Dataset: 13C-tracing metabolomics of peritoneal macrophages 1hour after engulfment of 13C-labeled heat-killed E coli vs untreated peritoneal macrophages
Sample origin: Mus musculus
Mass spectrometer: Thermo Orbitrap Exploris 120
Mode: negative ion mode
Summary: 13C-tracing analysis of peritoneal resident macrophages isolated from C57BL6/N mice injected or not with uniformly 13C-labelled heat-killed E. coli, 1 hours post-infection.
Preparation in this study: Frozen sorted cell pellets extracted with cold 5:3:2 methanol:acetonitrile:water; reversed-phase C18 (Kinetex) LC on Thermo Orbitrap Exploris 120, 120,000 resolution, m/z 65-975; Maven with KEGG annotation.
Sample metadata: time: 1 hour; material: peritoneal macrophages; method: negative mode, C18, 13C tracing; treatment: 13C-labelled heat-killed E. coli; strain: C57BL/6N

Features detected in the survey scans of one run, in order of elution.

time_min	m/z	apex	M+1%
3.71	842.981	2.9e5	106
3.71	199.098	2.8e5	-
3.71	778.560	2.7e5	54
3.71	782.498	2.7e5	-
3.71	844.608	2.6e5	47
3.71	792.555	2.6e5	-
3.71	738.509	2.5e5	65
3.71	808.514	2.5e5	74
3.71	331.140	2.2e5	-
3.71	73.029	2.1e5	-
3.71	699.497	2.1e5	-
3.71	732.482	2.0e5	-
3.71	736.529	2.0e5	-
3.71	299.150	2.0e5	-
3.71	738.629	1.9e5	-
3.71	287.150	1.9e5	-
3.71	113.024	1.9e5	-
3.71	231.051	1.9e5	-
3.71	832.514	1.8e5	-
3.71	134.866	1.8e5	-
3.71	170.046	1.7e5	-
3.71	146.046	1.7e5	-
3.71	343.140	1.6e5	-
3.71	763.511	1.5e5	-
3.71	301.166	1.5e5	-
3.71	597.530	1.4e5	-
3.71	789.527	1.4e5	-
3.71	401.218	1.4e5	-
3.71	697.594	1.4e5	-
3.71	800.454	1.3e5	-
3.71	806.498	1.2e5	-
3.71	339.093	1.2e5	-
3.71	111.045	1.2e5	-
3.71	333.119	1.1e5	-
3.71	473.385	9.8e5	29
3.71	832.608	9.2e5	56
3.71	816.576	7.9e5	52
3.71	687.579	7.3e5	53
3.71	804.576	7.1e5	53
3.71	747.566	7.1e5	46
3.71	617.482	6.2e5	47
3.71	792.576	5.7e5	41
3.71	804.612	5.2e5	49
3.71	160.936	4.6e5	-
3.71	737.537	4.5e5	39
3.71	449.294	4.3e5	-
3.71	375.070	4.3e5	-
3.71	842.592	2.8e5	-
3.71	802.560	2.7e5	71
3.71	794.548	2.5e5	66
3.71	361.278	2.4e5	-
3.71	790.596	2.1e5	-
3.71	269.212	2.0e5	-
3.71	245.139	1.9e5	-
3.71	399.114	1.9e5	-
3.71	345.155	1.7e5	-
3.71	259.155	1.6e5	-
3.71	547.422	1.6e5	-
3.71	391.197	1.5e5	-
3.71	780.568	1.4e5	-
3.71	431.229	1.4e5	-
3.71	403.325	1.3e5	-
3.71	852.575	1.2e5	-
3.71	826.560	9.9e4	-
3.71	179.056	9.8e4	-
3.72	377.086	4.3e5	-
3.72	134.047	3.9e5	-
3.72	579.358	3.5e5	-
3.72	285.083	3.2e5	-
3.72	866.592	3.0e5	50
3.72	459.327	2.9e5	-
3.72	389.293	2.7e5	-
3.72	776.543	2.7e5	-
3.72	764.545	2.2e5	-
3.72	582.510	1.9e5	-
3.72	403.289	1.8e5	-
3.72	379.083	1.4e5	-
3.72	789.613	1.3e5	-
3.72	213.113	1.3e5	-
3.72	285.171	1.1e5	-
3.72	597.368	9.9e4	-
3.72	173.082	6.0e5	-
3.72	401.130	3.8e5	-
3.72	387.115	2.0e5	-
3.72	759.566	1.7e5	55
3.72	331.176	1.3e5	-
3.73	187.098	8.9e5	-
3.73	341.109	3.4e5	-
3.73	347.171	9.0e4	-
3.73	343.995	5.2e5	-
3.73	102.957	8.1e4	-
3.74	201.113	3.2e5	-
3.74	172.958	1.9e5	-
3.74	208.935	1.6e5	-
3.74	142.975	1.5e5	-
3.74	119.947	9.3e4	-
3.74	156.991	5.8e5	-
3.74	203.092	5.7e5	-
3.74	146.966	4.5e5	-
3.74	223.020	2.3e5	-
3.74	230.028	2.0e5	-
3.74	215.129	1.4e5	-
3.74	601.323	1.4e5	-
3.74	234.976	1.3e5	-
3.74	119.035	1.1e5	-
3.74	213.186	1.0e5	-
3.75	195.906	6.1e5	-
3.75	272.883	4.5e5	-
3.75	157.087	2.3e5	-
3.75	197.901	2.2e5	-
3.75	229.145	2.0e5	-
3.75	173.118	1.6e5	-
3.75	277.874	6.0e5	6
3.75	201.893	3.1e5	-
3.75	243.160	2.6e5	-
3.75	187.134	1.4e5	-
3.75	343.213	1.4e5	-
3.75	227.129	1.3e5	-
3.76	118.924	5.8e5	-
3.76	185.118	3.2e5	-
3.76	122.970	2.4e5	-
3.76	176.949	2.2e5	-
3.76	242.176	2.2e5	-
3.76	162.931	1.4e5	-
3.76	174.954	9.2e4	-
3.76	582.378	5.8e5	35
3.76	238.912	3.0e5	-
3.76	161.914	2.9e5	-
3.76	568.362	1.8e5	34
3.76	416.814	1.6e5	-
3.76	199.134	1.3e5	-
3.76	418.810	1.2e5	-
3.76	271.192	1.1e5	-
3.76	297.153	1.1e5	-
3.76	215.165	1.0e5	-
3.76	371.244	9.6e4	-
3.77	356.848	2.8e5	27
3.77	285.207	2.4e5	-
3.77	103.004	2.2e5	-
3.77	180.941	1.4e5	-
3.77	240.908	1.1e5	-
3.77	436.821	9.8e4	-
3.77	265.148	9.5e4	-
3.77	279.870	8.6e4	-
3.77	98.972	6.9e5	-
3.77	213.150	4.8e5	15
3.77	278.870	4.8e5	-
3.77	311.169	2.6e5	-
3.77	354.852	2.3e5	23
3.77	96.976	1.9e5	-
3.77	236.916	1.6e5	-
3.77	123.902	1.4e5	-
3.77	156.997	1.2e5	-
3.77	158.993	8.0e4	-
3.77	346.056	2.1e5	-
3.77	227.165	1.4e5	-
3.77	316.890	9.8e4	-
3.77	313.239	9.4e4	-
3.78	178.945	2.0e5	-
3.78	352.856	1.8e5	-
3.78	325.184	1.2e5	-
3.78	135.895	9.5e5	5
3.78	132.900	3.8e5	-
3.78	156.895	1.7e5	-
3.78	242.873	1.1e5	-
3.78	327.254	1.1e5	-
3.78	241.181	9.3e4	-
3.79	157.123	8.3e5	10
3.79	240.871	2.9e5	-
3.79	238.870	2.2e5	-
3.79	257.176	2.2e5	-
3.79	112.052	2.1e5	-
3.79	237.871	1.9e5	-
3.79	315.254	1.7e5	-
3.79	236.870	1.3e5	-
3.80	234.872	2.0e5	-
3.80	239.871	1.1e5	-
3.80	171.139	5.5e5	12
3.80	159.894	1.9e5	-
3.80	255.197	1.7e5	-
3.81	763.561	9.7e4	-
3.81	150.890	8.2e4	-
3.81	118.927	2.8e5	-
3.81	271.228	9.9e4	-
3.82	216.854	8.1e5	-
3.82	116.930	2.1e5	-
3.82	88.988	1.6e5	-
3.82	132.923	1.4e5	-
3.82	369.301	8.9e4	-
3.82	176.895	1.1e5	-
3.82	185.155	1.7e5	-
3.82	339.003	1.5e5	-
3.82	196.904	1.2e5	-
3.82	196.910	1.1e5	-
3.83	96.970	5.3e5	-
3.84	192.911	3.6e5	-
3.85	272.883	8.0e5	-
3.85	96.970	5.5e5	-
3.85	273.883	1.9e5	12
3.85	426.022	1.0e5	-
3.86	199.170	2.3e5	17
3.89	94.981	4.1e5	-
3.90	161.100	9.2e4	-
3.90	334.798	1.8e5	-
3.90	78.959	1.1e5	-
3.91	234.820	1.1e5	-
3.91	174.887	8.5e4	-
3.91	236.878	8.0e4	-
3.92	236.887	1.0e5	-
3.92	272.971	8.0e4	-
3.92	214.859	4.0e5	-
3.92	336.796	1.2e5	-
3.92	342.798	1.2e5	-
3.92	296.820	1.1e5	32
3.93	339.796	1.6e5	-
3.93	196.885	9.9e4	-
3.93	318.802	9.4e4	-
3.93	217.854	7.6e5	-
3.93	196.895	2.6e5	-
3.93	317.779	1.4e5	-
3.94	316.779	3.5e5	-
3.94	292.837	3.0e5	-
3.94	218.852	1.9e5	-
3.94	296.829	1.8e5	-
3.94	337.797	2.2e5	-
3.94	272.820	1.3e5	25
3.95	256.846	5.7e5	-
3.95	372.808	8.2e4	-
3.95	340.796	3.0e5	-
3.95	338.795	2.5e5	-
3.96	155.002	4.0e5	-
3.97	141.017	8.3e5	-
3.97	201.906	1.2e5	-
3.98	126.965	8.4e5	-
3.98	257.846	1.3e5	-
4.00	141.017	9.2e5	-
4.00	118.927	2.6e5	-
4.01	195.906	7.8e5	-
4.04	118.927	2.2e5	-
4.04	220.914	1.8e5	-
4.04	178.903	1.1e5	-
4.05	127.001	5.1e5	-
4.05	302.917	8.1e4	-
4.06	99.006	3.6e5	-
4.06	181.009	1.5e5	-
4.06	286.974	1.1e5	-
4.06	260.906	8.5e4	-
4.07	204.971	2.0e5	-
4.07	270.942	9.1e4	-
4.07	352.946	8.2e4	-
4.07	246.981	1.8e5	-
4.08	195.906	8.5e5	-
4.08	127.001	6.4e5	-
4.09	99.006	3.4e5	-
4.09	118.927	2.0e5	-
4.09	142.020	9.5e4	-
4.11	157.123	2.6e5	-
4.12	96.960	1.6e5	-
4.13	159.894	1.7e5	-
4.14	134.895	8.0e5	-
4.16	83.025	5.7e5	-
4.16	99.006	2.5e5	-
4.17	159.894	1.6e5	-
4.18	195.906	6.5e5	-
4.22	96.970	3.5e5	-
4.22	126.965	8.1e5	-
4.22	195.906	6.0e5	-
4.24	127.001	4.3e5	-
4.24	89.024	2.6e5	-
4.24	99.007	1.9e5	-
4.24	195.906	5.9e5	-
4.26	157.123	2.6e5	-
4.27	83.025	7.0e5	-
4.27	68.014	2.1e5	-
4.27	106.041	2.0e5	-
4.27	109.041	1.5e5	-
4.27	159.894	2.0e5	-
4.28	127.001	4.2e5	-
4.28	89.024	2.6e5	-
4.30	96.970	3.5e5	-
4.32	96.970	3.4e5	-
4.32	89.024	2.7e5	-
4.32	127.001	4.1e5	-
4.32	121.030	1.0e5	-
4.34	157.123	2.4e5	-
4.35	195.906	5.1e5	-
4.35	89.024	2.6e5	-
4.35	120.032	2.4e5	-
4.36	126.965	7.4e5	-
4.36	134.895	5.7e5	-
4.37	127.001	4.0e5	-
4.37	120.032	2.3e5	-
4.37	195.906	5.1e5	-
4.38	89.024	2.7e5	-
4.40	157.123	2.5e5	-
4.41	126.905	1.6e5	-
4.42	134.895	6.4e5	-
4.42	120.032	2.4e5	-
4.43	157.123	2.4e5	-
4.45	68.014	2.3e5	-
4.47	157.123	2.7e5	-
4.47	159.894	1.6e5	-
4.47	75.009	1.2e5	-
4.48	89.024	2.9e5	-
4.48	98.025	1.6e5	-
4.48	109.041	1.2e5	-
4.48	117.929	5.1e5	-
4.48	126.905	2.1e5	-
4.49	195.906	4.7e5	-
4.50	121.030	9.6e4	-
4.51	157.123	2.3e5	-
4.51	96.960	1.3e5	-
4.52	126.965	7.6e5	-
4.52	117.929	4.9e5	-
4.52	89.024	2.7e5	-
4.53	83.025	6.4e5	-
4.55	157.123	2.5e5	-
4.56	132.923	1.5e5	-
4.58	121.030	9.4e4	-
4.60	134.895	4.8e5	-
4.60	195.906	4.2e5	-
4.62	134.895	6.0e5	-
4.62	83.025	5.5e5	-
4.63	157.123	2.4e5	-
4.63	120.032	2.4e5	-
4.63	89.024	2.6e5	-
4.64	83.025	5.5e5	-
4.67	126.905	2.0e5	-
4.69	127.001	3.8e5	-
4.69	99.006	1.8e5	-
4.71	78.919	9.8e5	-
4.71	126.905	2.2e5	-
4.72	83.025	5.7e5	-
4.72	157.123	2.5e5	-
4.72	120.032	2.4e5	-
4.72	68.014	2.0e5	-
4.72	112.986	2.0e5	-
4.73	117.929	4.8e5	-
4.76	78.919	9.8e5	-
4.77	89.024	2.8e5	-
4.77	141.017	9.9e5	-
4.77	101.024	1.3e5	-
4.78	83.025	6.4e5	-
4.79	98.025	1.9e5	-
4.80	127.001	3.8e5	-
4.80	120.032	2.3e5	-
4.81	159.894	1.3e5	-
4.81	68.014	2.0e5	-
4.81	127.001	3.8e5	-
4.81	126.905	1.9e5	-
4.82	157.123	2.6e5	-
4.83	117.929	4.6e5	-
4.83	120.032	2.3e5	-
4.84	126.905	1.9e5	-
4.84	83.025	5.1e5	-
4.85	127.001	3.8e5	-
4.85	141.017	9.8e5	-
4.87	83.025	5.7e5	-
4.87	126.905	1.8e5	-
4.89	141.017	9.5e5	-
4.89	103.040	1.9e5	-
4.91	89.024	2.7e5	-
4.93	117.929	4.3e5	-
4.93	120.032	2.4e5	-
4.95	126.905	2.0e5	-
4.95	127.001	3.9e5	-
4.97	83.025	4.7e5	-
4.97	187.010	1.6e5	-
4.98	134.895	5.9e5	-
4.99	120.032	2.2e5	-
4.99	201.026	3.7e5	-
4.99	187.010	1.9e5	-
4.99	121.030	9.4e4	-
